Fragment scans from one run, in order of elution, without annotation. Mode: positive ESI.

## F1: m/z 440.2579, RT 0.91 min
- ++ [5-25%]: 84.042 130.044 147.078 148.082 169.137 181.094 183.107 185.166 203.099 212.096 213.115 245.131 325.220 331.167 353.130 397.175
- +++ [25-60%]: 230.118
- ++++ [above 60% of base peak]: 244.126

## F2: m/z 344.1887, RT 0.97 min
- ++ [5-25%]: 70.051 72.084 73.094 102.059 117.076 152.072 171.072 181.094 200.141 228.129 229.111 245.107 253.075 253.836 335.939
- +++ [25-60%]: 201.121 227.100
- ++++ [above 60% of base peak]: 116.072

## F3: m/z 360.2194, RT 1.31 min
- ++ [5-25%]: 72.084 86.097 130.052 148.057 171.081 174.036 186.165 198.136 223.102 225.106 245.130 247.042 270.126 339.219 357.287
- +++ [25-60%]: 147.077 185.167
- ++++ [above 60% of base peak]: 244.131

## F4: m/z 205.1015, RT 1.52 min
- ++ [5-25%]: 90.047 91.055 115.054 116.061 117.060 119.047 130.064 132.085 147.063 159.090 170.058 188.069 189.072
- +++ [25-60%]: 118.067 142.063 143.076 144.078
- ++++ [above 60% of base peak]: 146.060

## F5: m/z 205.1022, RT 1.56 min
- ++ [5-25%]: 91.053 116.062 130.068 132.082 133.086 145.085 159.091 160.093 189.074
- +++ [25-60%]: 115.056 117.060 142.067 170.061 188.073
- ++++ [above 60% of base peak]: 118.066 143.072 144.079 146.061

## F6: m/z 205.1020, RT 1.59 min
- ++ [5-25%]: 91.057 116.056 131.066 142.066 160.075 171.064 188.074
- +++ [25-60%]: 115.054 117.058 130.066 132.081 144.077 147.064 159.093 170.061
- ++++ [above 60% of base peak]: 118.067 143.073 146.061

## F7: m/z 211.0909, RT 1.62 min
- ++ [5-25%]: 114.095 145.950 152.049 166.058 167.985 169.074 179.059 181.078 182.079 183.092 185.088 197.070 198.073
- +++ [25-60%]: 196.060
- ++++ [above 60% of base peak]: 168.069

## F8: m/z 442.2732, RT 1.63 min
- ++ [5-25%]: 70.067 133.071 136.066 147.076 173.127 181.103 188.083 203.097 205.098 212.092 213.096 217.116 227.109 231.108 233.067 244.134
- +++ [25-60%]: 185.168
- ++++ [above 60% of base peak]: 230.113

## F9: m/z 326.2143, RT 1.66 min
- ++ [5-25%]: 98.056 114.095 140.851 146.027 147.099 165.104 172.041 183.151 185.166 211.137 214.125 215.125 229.169 301.185 309.225
- +++ [25-60%]: 70.068 116.073
- ++++ [above 60% of base peak]: 213.124

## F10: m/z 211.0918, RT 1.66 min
- + [below 5%]: 95.050 100.074 144.069 166.074 167.066 171.056 179.055 182.081 184.087 185.097 194.092 199.061
- ++ [5-25%]: 109.113 169.072 183.093 197.073
- +++ [25-60%]: 196.063
- ++++ [above 60% of base peak]: 168.069

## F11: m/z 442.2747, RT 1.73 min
- + [below 5%]: 70.065 116.073 185.094 214.092 233.063 329.192
- ++ [5-25%]: 86.098 133.062 147.077 173.132 185.166 231.120 244.131
- +++ [25-60%]: 213.088
- ++++ [above 60% of base peak]: 230.113

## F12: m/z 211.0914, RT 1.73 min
- + [below 5%]: 142.050 180.067 181.076 182.087 193.075 198.073
- ++ [5-25%]: 169.074 184.097 197.072
- +++ [25-60%]: 183.091 196.064
- ++++ [above 60% of base peak]: 168.068

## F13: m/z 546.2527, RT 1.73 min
- + [below 5%]: 168.084 203.097 216.142 229.111 236.095 296.117 414.108
- ++ [5-25%]: 70.066 187.106 215.136 217.078 230.107 314.135 333.149
- +++ [25-60%]: 157.096 185.096 235.094
- ++++ [above 60% of base peak]: 332.145

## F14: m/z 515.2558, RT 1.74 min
- + [below 5%]: 72.084 148.055 179.110 211.144 214.119 245.138 303.145 332.154 401.216 411.181
- ++ [5-25%]: 70.069 127.084 155.084 186.126 205.081 215.145 244.125
- ++++ [above 60% of base peak]: 302.136

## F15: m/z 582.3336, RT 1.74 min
- ++ [5-25%]: 210.119 212.130 216.145 325.220 343.233 351.159 353.178 369.188 416.446 432.056 448.237 453.407 465.229 536.329
- ++++ [above 60% of base peak]: 129.101 215.139 240.135 582.327

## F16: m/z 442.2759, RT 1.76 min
- + [below 5%]: 133.062 147.077 169.134 233.071 329.179
- ++ [5-25%]: 70.067 86.097 185.167 213.087 231.117 244.131
- ++++ [above 60% of base peak]: 230.115

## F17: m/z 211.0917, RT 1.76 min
- + [below 5%]: 167.058 179.058 181.075 182.079 193.076 198.071
- ++ [5-25%]: 169.070 184.095 197.070
- +++ [25-60%]: 183.092 196.064
- ++++ [above 60% of base peak]: 168.069

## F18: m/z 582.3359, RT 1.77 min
- ++ [5-25%]: 84.084 130.107 216.143 222.124 226.152 240.129 241.134 244.135 254.149 333.161 343.235 350.182 351.164 368.197 465.246 483.247
- ++++ [above 60% of base peak]: 129.104 215.139

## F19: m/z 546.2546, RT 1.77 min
- ++ [5-25%]: 74.064 129.109 204.093 209.077 213.088 216.149 267.117 269.131 323.853 331.159 333.157 355.975
- +++ [25-60%]: 185.091 235.092 316.194
- ++++ [above 60% of base peak]: 215.138 230.114 332.147

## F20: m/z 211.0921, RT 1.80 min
- + [below 5%]: 167.058 182.082 193.077
- ++ [5-25%]: 169.072 181.077 184.095 197.069
- +++ [25-60%]: 183.092 196.064
- ++++ [above 60% of base peak]: 168.069

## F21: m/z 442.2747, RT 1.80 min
- + [below 5%]: 116.067 157.065 226.116
- ++ [5-25%]: 70.068 86.096 130.049 133.057 155.114 173.127 185.166 197.130 213.090 227.104 231.116 233.069
- +++ [25-60%]: 147.078
- ++++ [above 60% of base peak]: 230.114 244.131

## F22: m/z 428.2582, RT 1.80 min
- + [below 5%]: 120.082 168.051 219.121 297.117
- ++ [5-25%]: 130.052 157.133 181.095 197.129 213.099 217.122 227.102 233.079 245.133 250.083 314.175 324.152
- +++ [25-60%]: 147.077
- ++++ [above 60% of base peak]: 244.129

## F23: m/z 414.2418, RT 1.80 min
- ++ [5-25%]: 101.071 166.082 171.147 172.141 191.076 197.168 199.132 208.101 211.097 214.121 227.105 245.138 268.160 299.109 368.195
- +++ [25-60%]: 147.080 213.124
- ++++ [above 60% of base peak]: 244.128

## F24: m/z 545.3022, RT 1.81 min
- ++ [5-25%]: 119.083 195.077 199.105 202.120 203.104 213.085 216.144 231.119 252.102 270.189 296.116 298.176 316.183 317.179 331.163 332.149
- +++ [25-60%]: 230.114
- ++++ [above 60% of base peak]: 215.139

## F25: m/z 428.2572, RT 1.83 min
- + [below 5%]: 106.065 115.085 155.087 169.101 199.070 217.123 227.110 230.165 384.174
- ++ [5-25%]: 70.068 86.097 130.051 148.079 157.136 226.119 245.132
- +++ [25-60%]: 147.078
- ++++ [above 60% of base peak]: 244.130

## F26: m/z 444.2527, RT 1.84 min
- ++ [5-25%]: 70.067 86.100 147.076 173.128 174.127 185.167 197.128 198.129 213.094 215.143 227.107 228.110 229.120 231.111 326.167
- +++ [25-60%]: 169.134
- ++++ [above 60% of base peak]: 230.116 244.132

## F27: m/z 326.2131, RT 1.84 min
- ++ [5-25%]: 70.065 110.067 116.074 146.036 167.152 172.045 176.095 183.047 183.151 185.167 190.029 214.130 215.139 217.060 320.148 323.235
- +++ [25-60%]: 86.095
- ++++ [above 60% of base peak]: 213.123

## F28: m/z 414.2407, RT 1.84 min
- + [below 5%]: 142.140 148.084 208.110 226.121 228.100 296.107 324.084 333.143
- ++ [5-25%]: 86.099 130.047 143.115 171.146 214.129 227.103 245.133
- +++ [25-60%]: 147.078 213.125
- ++++ [above 60% of base peak]: 244.131

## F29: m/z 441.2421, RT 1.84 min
- ++ [5-25%]: 70.070 116.072 129.109 147.076 170.136 185.167 229.154 231.109 298.176 310.138
- +++ [25-60%]: 197.129 211.149 326.178
- ++++ [above 60% of base peak]: 169.134 213.091 227.103 230.118 244.133

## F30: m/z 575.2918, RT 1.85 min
- ++ [5-25%]: 70.065 120.079 209.252 216.100 231.113 234.119 235.113 244.136 332.169 348.047 360.185 535.755
- +++ [25-60%]: 226.115 331.160 429.221
- ++++ [above 60% of base peak]: 217.133 245.128 428.217

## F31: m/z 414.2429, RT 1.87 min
- + [below 5%]: 116.072 148.077 171.143 198.125 214.125 228.106 246.133
- ++ [5-25%]: 70.068 86.097 130.049 143.116 213.125 227.103 245.133
- +++ [25-60%]: 147.078
- ++++ [above 60% of base peak]: 244.131

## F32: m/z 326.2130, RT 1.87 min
- ++ [5-25%]: 70.064 86.094 116.073 143.015 143.115 145.058 163.049 167.119 172.046 173.046 183.151 197.117 211.150 212.146 214.130 215.139 229.154
- ++++ [above 60% of base peak]: 213.125

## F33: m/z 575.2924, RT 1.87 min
- ++ [5-25%]: 181.121 186.122 195.109 198.127 218.145 229.154 230.116 234.112 342.177 429.212
- +++ [25-60%]: 120.079 187.111 226.124 244.134
- ++++ [above 60% of base peak]: 217.135 245.127 331.164 428.218

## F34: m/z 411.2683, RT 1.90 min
- + [below 5%]: 110.078 119.998 136.081 143.120 147.071 171.148 197.132 270.126
- ++ [5-25%]: 70.064 116.072 214.127 244.129
- ++++ [above 60% of base peak]: 213.123

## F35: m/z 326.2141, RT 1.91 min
- + [below 5%]: 137.005 243.047 265.069
- ++ [5-25%]: 86.098 116.071 126.056 140.141 183.153 190.038 191.129 211.144 214.121 215.138 229.150 254.162 259.104 294.059
- ++++ [above 60% of base peak]: 213.123

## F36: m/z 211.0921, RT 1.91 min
- + [below 5%]: 181.078 200.070
- ++ [5-25%]: 137.051 147.053 154.073 156.140 167.073 169.067 179.066 180.067 182.083 184.092 193.068 198.076
- +++ [25-60%]: 183.091 196.065 197.073
- ++++ [above 60% of base peak]: 168.068

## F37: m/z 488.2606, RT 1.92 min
- ++ [5-25%]: 147.079 171.075 183.144 215.138 218.141 227.113 230.161 240.104 245.124 261.119 342.186
- +++ [25-60%]: 70.068 120.081 182.046
- ++++ [above 60% of base peak]: 217.134 229.154 244.129 341.181

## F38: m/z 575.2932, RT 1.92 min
- ++ [5-25%]: 86.099 122.856 126.056 211.150 215.139 223.152 234.111 244.131 279.137 282.148 410.213 429.216
- +++ [25-60%]: 120.081 226.119 245.131 331.163
- ++++ [above 60% of base peak]: 217.132 428.213

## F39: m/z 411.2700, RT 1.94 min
- + [below 5%]: 72.082 117.074
- ++ [5-25%]: 70.067 116.072 171.149 214.127
- ++++ [above 60% of base peak]: 213.125

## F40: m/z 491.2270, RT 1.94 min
- ++ [5-25%]: 120.082 148.048 171.079 181.087 183.049 199.079 215.136 216.150 218.144 230.162 245.132 246.039 267.138
- +++ [25-60%]: 182.046 217.131 244.132 341.183
- ++++ [above 60% of base peak]: 229.155

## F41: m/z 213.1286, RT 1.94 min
- ++ [5-25%]: 70.069 137.064 140.047 154.078 155.075 167.067 170.065 179.066 181.077 193.072 198.074
- +++ [25-60%]: 169.072 183.092 184.095 196.062 197.072
- ++++ [above 60% of base peak]: 168.069 211.088

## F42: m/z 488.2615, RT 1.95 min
- ++ [5-25%]: 70.067 147.081 176.035 181.100 203.097 215.135 218.136 247.128 254.111 261.123 356.654
- +++ [25-60%]: 120.083 182.049 217.133 245.131
- ++++ [above 60% of base peak]: 229.153 244.129 341.181

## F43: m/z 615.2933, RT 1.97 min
- + [below 5%]: 230.114 241.091 258.111 341.175
- ++ [5-25%]: 150.059 181.099 195.111 209.092 222.124 229.157 240.135 248.112 351.165 358.146 369.180 466.231 597.277
- ++++ [above 60% of base peak]: 247.112

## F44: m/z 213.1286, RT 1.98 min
- ++ [5-25%]: 70.069 92.054 98.055 138.126 143.084 152.049 153.041 166.066 169.075 170.080 179.064 180.072 184.083
- +++ [25-60%]: 183.094 197.073
- ++++ [above 60% of base peak]: 168.069 196.061 211.087

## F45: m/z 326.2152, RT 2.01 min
- + [below 5%]: 137.064 215.135 229.156 267.107 276.163
- ++ [5-25%]: 70.067 86.097 116.072 183.148 185.167 214.128
- ++++ [above 60% of base peak]: 213.125

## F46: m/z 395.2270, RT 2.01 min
- ++ [5-25%]: 70.069 83.063 218.122 220.122 221.107 248.112 250.098 300.143 314.164 328.138 345.165 363.183
- +++ [25-60%]: 217.119 267.126
- ++++ [above 60% of base peak]: 110.073 155.093 249.101 266.123

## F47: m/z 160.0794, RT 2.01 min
- + [below 5%]: 77.037 89.040 91.054 101.039 105.046 116.055 120.040 140.066 142.084 145.053 158.066
- ++ [5-25%]: 90.047 95.050 117.058 118.062 130.069
- ++++ [above 60% of base peak]: 160.077

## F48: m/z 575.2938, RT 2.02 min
- ++ [5-25%]: 120.086 126.054 215.140 218.146 226.120 229.145 234.103 246.132 315.161 332.173 410.201 429.220
- +++ [25-60%]: 198.122 216.098 245.131 331.163
- ++++ [above 60% of base peak]: 217.133 428.217

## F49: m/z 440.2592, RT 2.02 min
- ++ [5-25%]: 70.066 126.054 169.151 171.076 184.109 195.075 213.098 230.120 244.165 308.167 310.138 327.157
- +++ [25-60%]: 167.081 183.154 196.063 211.143
- ++++ [above 60% of base peak]: 212.104 229.157

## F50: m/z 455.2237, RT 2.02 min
- ++ [5-25%]: 70.066 84.048 153.136 167.086 169.135 182.100 183.159 216.137 226.111 230.109 241.082 242.144 269.107 270.095 276.173 371.426
- +++ [25-60%]: 245.115
- ++++ [above 60% of base peak]: 215.138

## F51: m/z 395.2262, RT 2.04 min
- ++ [5-25%]: 70.067 156.097 176.084 181.096 207.129 218.116 220.111 221.100 296.158 314.174 321.198 322.176 363.181
- +++ [25-60%]: 155.092 217.121 249.099
- ++++ [above 60% of base peak]: 110.070 266.126

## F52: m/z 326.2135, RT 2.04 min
- ++ [5-25%]: 70.067 128.075 146.027 181.124 184.149 207.107 209.096 214.132 215.139 271.931 276.171
- +++ [25-60%]: 86.096 183.151 185.161 190.029 229.156
- ++++ [above 60% of base peak]: 116.073 213.126

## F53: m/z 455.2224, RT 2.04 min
- + [below 5%]: 153.140 170.132 183.141 197.124 209.096 211.152 224.151 226.119
- ++ [5-25%]: 70.069 84.047 102.060 167.081 169.130 195.075 216.147 241.078 245.121
- ++++ [above 60% of base peak]: 215.141

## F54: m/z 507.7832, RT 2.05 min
- ++ [5-25%]: 70.066 110.074 191.084 213.129 215.141 218.124 237.117 249.097 266.130 328.184 345.172 346.157 475.210 491.238
- +++ [25-60%]: 363.187 474.208
- ++++ [above 60% of base peak]: 217.118 314.171

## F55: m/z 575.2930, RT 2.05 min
- ++ [5-25%]: 120.083 183.151 185.094 215.141 226.123 229.151 230.117 231.117 243.127 244.132 245.128 246.127 324.187 376.193 470.229
- +++ [25-60%]: 331.166 428.217
- ++++ [above 60% of base peak]: 217.134

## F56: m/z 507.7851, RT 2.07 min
- ++ [5-25%]: 110.073 191.081 208.109 209.094 237.119 246.122 249.096 315.173 345.166 346.156 473.224 491.231
- +++ [25-60%]: 155.092 266.124 314.169 363.175 474.206
- ++++ [above 60% of base peak]: 217.118

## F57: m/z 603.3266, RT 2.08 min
- + [below 5%]: 198.134 203.101 342.184 360.190 457.254
- ++ [5-25%]: 136.075 147.076 169.132 197.128 227.101 233.126 245.131 261.125 407.190 504.242
- ++++ [above 60% of base peak]: 244.129

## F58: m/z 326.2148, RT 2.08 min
- ++ [5-25%]: 84.048 209.097 214.124 276.169 321.194
- +++ [25-60%]: 70.069 86.097 116.070 181.097 199.106 207.100 208.108 213.126 215.138 226.123 229.153 322.176
- ++++ [above 60% of base peak]: 183.148

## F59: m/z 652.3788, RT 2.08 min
- ++ [5-25%]: 180.116 195.111 208.110 211.141 218.121 226.119 276.170 296.166 315.175 321.192 322.179 419.226 436.256 634.359 635.348
- +++ [25-60%]: 217.118 339.203
- ++++ [above 60% of base peak]: 314.171

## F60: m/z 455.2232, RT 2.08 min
- ++ [5-25%]: 147.114 167.082 169.135 181.060 183.115 197.125 199.142 211.139 213.093 214.099 230.116 241.077 244.132 245.128 325.197 359.133
- +++ [25-60%]: 216.146
- ++++ [above 60% of base peak]: 215.138

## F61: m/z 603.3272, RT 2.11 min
- + [below 5%]: 70.067 136.077 227.103 233.128 261.125 360.191
- ++ [5-25%]: 147.077 169.134 197.129 245.132 407.195 504.247
- ++++ [above 60% of base peak]: 244.131

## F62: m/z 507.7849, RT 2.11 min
- ++ [5-25%]: 70.067 110.068 155.093 182.091 226.120 246.122 300.155 328.181 345.163 446.215 475.212 491.240
- +++ [25-60%]: 213.122 249.095 314.174 363.178 474.211
- ++++ [above 60% of base peak]: 217.118

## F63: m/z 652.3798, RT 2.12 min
- + [below 5%]: 195.119 209.101 226.115 297.171 303.182 323.189
- ++ [5-25%]: 208.105 211.147 217.118 218.117 276.171 296.164 315.171 321.182 322.178 339.203 634.352
- ++++ [above 60% of base peak]: 314.173

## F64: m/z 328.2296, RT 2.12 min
- ++ [5-25%]: 72.084 110.073 116.074 166.115 181.094 183.154 190.025 215.136 216.138 230.156 276.172 277.169 296.150 322.179
- +++ [25-60%]: 70.069 86.099 213.128
- ++++ [above 60% of base peak]: 229.156

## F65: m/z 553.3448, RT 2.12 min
- + [below 5%]: 155.122 196.063 230.118 292.198 310.142 310.213 311.144 326.173
- ++ [5-25%]: 147.077 183.150 201.128 212.105 227.103 229.152 245.136 327.169
- +++ [25-60%]: 211.145
- ++++ [above 60% of base peak]: 244.129

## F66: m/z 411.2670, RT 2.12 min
- ++ [5-25%]: 110.073 132.095 136.073 142.064 153.104 156.073 171.147 189.081 199.115 206.082 207.081 214.130 221.097 234.124 280.084 298.172 312.191
- ++++ [above 60% of base peak]: 213.124

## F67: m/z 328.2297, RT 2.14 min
- ++ [5-25%]: 72.084 86.098 116.072 165.074 169.133 181.096 183.151 185.161 209.100 230.157 231.154 276.169 321.186 322.184 323.167
- +++ [25-60%]: 70.067 215.137
- ++++ [above 60% of base peak]: 229.155

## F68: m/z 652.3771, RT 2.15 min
- ++ [5-25%]: 180.117 183.149 198.121 208.110 209.097 226.120 244.125 276.172 296.155 321.195 322.190 339.208 391.231 436.259 634.355
- +++ [25-60%]: 217.118 315.180
- ++++ [above 60% of base peak]: 314.173

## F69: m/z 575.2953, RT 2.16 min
- ++ [5-25%]: 126.054 198.123 201.115 216.097 218.138 226.114 229.130 234.105 244.132 249.112 360.196 388.194 569.281
- +++ [25-60%]: 120.083 331.162
- ++++ [above 60% of base peak]: 217.130 245.129 428.214

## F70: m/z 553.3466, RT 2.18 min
- + [below 5%]: 130.051 169.132 197.130 227.103 246.134 310.219 343.203 440.251
- ++ [5-25%]: 147.078 183.150 211.146 245.134
- ++++ [above 60% of base peak]: 244.130

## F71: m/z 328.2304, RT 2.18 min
- + [below 5%]: 84.083 86.100 147.076 169.132 170.148 208.110 211.146 213.124 214.130 230.162 276.173 286.155
- ++ [5-25%]: 70.067 116.071 183.150 216.140 229.156
- ++++ [above 60% of base peak]: 215.140

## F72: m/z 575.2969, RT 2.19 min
- ++ [5-25%]: 98.059 120.083 198.124 218.134 223.150 244.126 246.137 323.168 429.217 447.261
- +++ [25-60%]: 183.148 216.100 226.117 234.105 331.164
- ++++ [above 60% of base peak]: 217.135 245.128 428.215

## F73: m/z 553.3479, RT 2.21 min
- + [below 5%]: 130.051 169.133 197.130 227.105 310.215
- ++ [5-25%]: 147.078 183.151 211.145 245.133
- ++++ [above 60% of base peak]: 244.132

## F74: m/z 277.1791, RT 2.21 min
- ++ [5-25%]: 98.063 115.088 130.049 137.069 196.158 212.144 273.120
- +++ [25-60%]: 84.046 86.099 147.074 197.125 227.106 244.136 264.218
- ++++ [above 60% of base peak]: 70.067 169.137 183.149 211.144

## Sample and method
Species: Pseudomonas aeruginosa
Mass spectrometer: microTOF LC
Genotype: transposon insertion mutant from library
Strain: PA14
Extract: ethyl acetate/methanol
Dataset: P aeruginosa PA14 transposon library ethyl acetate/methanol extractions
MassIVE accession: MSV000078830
